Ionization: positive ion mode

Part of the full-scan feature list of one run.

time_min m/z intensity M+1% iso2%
15.12 137.966 2.2e1 - -
15.12 258.910 1.9e1 - -
15.12 534.500 1.8e1 - -
15.12 541.209 1.7e1 - -
15.13 272.880 1.2e1 - -
15.14 114.017 2.9e1 - -
15.14 286.907 2.7e1 - -
15.14 158.966 3.2e1 - -
15.14 140.962 3.1e1 - -
15.14 518.474 1.7e1 - -
15.15 453.785 4.1e1 - -
15.15 117.963 2.9e1 - -
15.15 256.914 2.2e1 - -
15.15 102.509 1.3e1 - -
15.15 125.971 9.6e0 - -
15.16 520.495 1.9e1 - -
15.16 247.886 1.3e1 - -
15.17 580.593 2.3e1 - -
15.17 498.506 2.1e1 - -
15.17 494.465 1.5e1 - -
15.17 480.452 1.2e1 - -
15.17 602.549 1.1e1 - -
15.17 101.971 9.1e0 - -
15.17 105.964 8.1e0 - -
15.18 111.464 1.1e1 - -
15.19 114.016 2.5e1 - -
15.19 564.546 1.9e1 - -
15.20 313.914 2.9e1 - -
15.20 258.916 1.1e1 - -
15.20 565.563 1.0e1 - -
15.20 468.464 1.3e1 - -
15.20 465.270 9.1e0 - -
15.20 306.906 6.1e0 - -
15.21 550.537 2.5e1 - -
15.21 102.130 1.5e1 - -
15.21 593.577 9.2e0 - -
15.22 606.592 2.1e1 - -
15.22 254.897 1.7e1 - -
15.22 167.987 1.5e1 - -
15.22 927.237 1.3e1 - -
15.23 102.127 1.9e1 - -
15.23 300.898 1.4e1 - -
15.23 137.970 1.4e1 - -
15.23 516.452 8.1e0 - -
15.24 616.585 1.6e1 - -
15.24 156.995 1.5e1 - -
15.24 447.254 1.1e1 - -
15.25 524.531 2.6e1 - -
15.25 313.277 2.3e1 - -
15.25 636.636 1.2e1 - -
15.25 111.969 1.2e1 - -
15.25 138.980 3.7e1 - -
15.25 546.506 1.6e1 - -
15.25 540.555 1.5e1 - -
15.25 285.897 1.1e1 - -
15.25 509.509 7.1e0 - -
15.26 578.564 2.6e1 - -
15.26 566.570 2.6e1 - -
15.26 224.994 1.9e1 - -
15.27 101.010 4.1e1 - -
15.27 124.968 1.5e1 - -
15.28 125.968 1.9e1 - -
15.29 313.908 2.7e1 - -
15.29 574.537 2.1e1 - -
15.29 101.966 1.6e1 - -
15.29 525.525 1.3e1 - -
15.30 494.819 2.8e1 - -
15.30 286.902 2.5e1 - -
15.30 548.529 2.5e1 - -
15.30 715.195 1.7e1 - -
15.30 560.500 1.4e1 - -
15.30 537.519 1.2e1 - -
15.31 146.986 2.5e1 - -
15.31 596.632 1.7e1 - -
15.31 111.915 1.6e1 - -
15.31 676.666 1.2e1 - -
15.31 630.583 1.1e1 - -
15.31 195.994 6.1e0 - -
15.31 579.562 1.4e1 - -
15.31 282.920 1.4e1 - -
15.31 102.010 7.1e0 - -
15.32 562.533 2.4e1 - -
15.32 496.484 2.2e1 - -
15.32 634.632 1.7e1 - -
15.32 546.496 1.2e1 - -
15.32 159.975 1.1e1 - -
15.32 285.905 1.0e1 - -
15.33 286.907 2.9e1 - -
15.33 632.609 2.3e1 - -
15.33 313.913 2.3e1 - -
15.33 100.963 2.1e1 - -
15.33 526.538 2.1e1 - -
15.33 650.650 1.8e1 - -
15.33 619.616 1.6e1 - -
15.33 450.399 8.1e0 - -
15.34 137.966 2.0e1 - -
15.34 101.968 1.8e1 - -
15.34 577.569 1.7e1 - -
15.34 217.106 8.1e0 - -
15.35 138.977 3.6e1 - -
15.35 158.964 3.4e1 - -
15.35 140.959 2.5e1 - -
15.35 549.530 1.4e1 - -
15.35 124.962 1.4e1 - -
15.35 102.506 1.2e1 - -
15.35 207.021 1.0e1 - -
15.36 165.991 4.1e1 - -
15.36 494.809 3.3e1 - -
15.36 608.618 2.3e1 - -
15.36 224.988 2.8e1 - -
15.36 480.466 1.7e1 - -
15.36 113.515 1.6e1 - -
15.36 102.125 1.3e1 - -
15.37 582.608 1.9e1 - -
15.37 527.546 1.2e1 - -
15.38 102.132 1.8e1 - -
15.38 518.465 1.3e1 - -
15.38 111.909 1.3e1 - -
15.38 600.548 1.2e1 - -
15.39 576.543 2.7e1 - -
15.39 574.522 1.8e1 - -
15.40 604.583 2.7e1 - -
15.40 103.959 2.5e1 - -
15.40 183.968 1.9e1 - -
15.40 287.898 1.6e1 - -
15.40 482.467 1.5e1 - -
15.41 536.512 2.7e1 - -
15.41 341.913 1.5e1 - -
15.41 282.915 1.4e1 - -
15.41 600.526 1.4e1 - -
15.42 508.478 2.6e1 - -
15.42 596.615 1.9e1 - -
15.42 480.475 6.1e0 - -
15.42 562.543 3.2e1 - -
15.42 101.010 3.1e1 - -
15.42 338.340 2.9e1 - -
15.42 178.995 1.1e1 - -
15.42 483.464 7.7e0 - -
15.43 594.599 2.3e1 52 -
15.43 715.190 1.2e1 - -
15.43 195.997 1.0e1 - -
15.44 114.015 2.4e1 - -
15.44 579.571 2.2e1 - -
15.44 288.898 8.1e0 - -
15.45 140.964 3.2e1 - -
15.45 111.970 1.7e1 - -
15.45 113.520 1.4e1 - -
15.45 188.975 1.2e1 - -
15.45 609.617 1.2e1 - -
15.46 524.526 3.1e1 - -
15.46 540.551 3.0e1 - -
15.46 508.489 2.7e1 - -
15.46 592.595 2.5e1 - -
15.46 156.991 2.2e1 - -
15.46 590.575 2.2e1 - -
15.46 526.535 2.1e1 - -
15.46 313.279 1.5e1 - -
15.46 109.523 1.5e1 - -
15.46 105.953 1.0e1 - -
15.46 492.450 1.0e1 - -
15.47 138.972 2.4e1 - -
15.47 256.913 1.8e1 - -
15.47 578.569 2.9e1 - -
15.47 102.127 2.1e1 - -
15.47 532.477 1.5e1 - -
15.47 507.274 1.4e1 - -
15.47 605.591 1.2e1 - -
15.47 549.517 1.1e1 - -
15.47 102.091 1.1e1 - -
15.48 586.536 1.8e1 - -
15.48 217.107 1.1e1 - -
15.48 649.638 9.1e0 - -
15.49 592.570 3.3e1 - -
15.49 588.540 2.8e1 - -
15.49 504.464 1.3e1 - -
15.49 556.561 7.4e0 - -
15.50 146.983 3.3e1 - -
15.50 510.508 3.2e1 - -
15.50 604.577 2.2e1 - -
15.50 581.580 1.7e1 - -
15.50 584.508 1.4e1 - -
15.50 178.991 1.1e1 - -
15.50 136.024 9.1e0 - -
15.50 122.969 6.1e0 - -
15.51 101.966 1.1e1 - -
15.52 453.792 3.1e1 - -
15.52 648.658 2.1e1 - -
15.52 560.521 1.7e1 - -
15.52 468.453 1.1e1 - -
15.52 639.173 1.0e1 - -
15.52 661.644 8.1e0 - -
15.53 539.538 1.9e1 - -
15.53 163.995 1.8e1 - -
15.53 498.506 1.7e1 - -
15.53 638.662 1.5e1 - -
15.53 282.914 1.2e1 - -
15.53 637.318 1.2e1 - -
15.53 570.459 1.0e1 - -
15.53 534.502 3.0e1 - -
15.53 522.506 2.4e1 - -
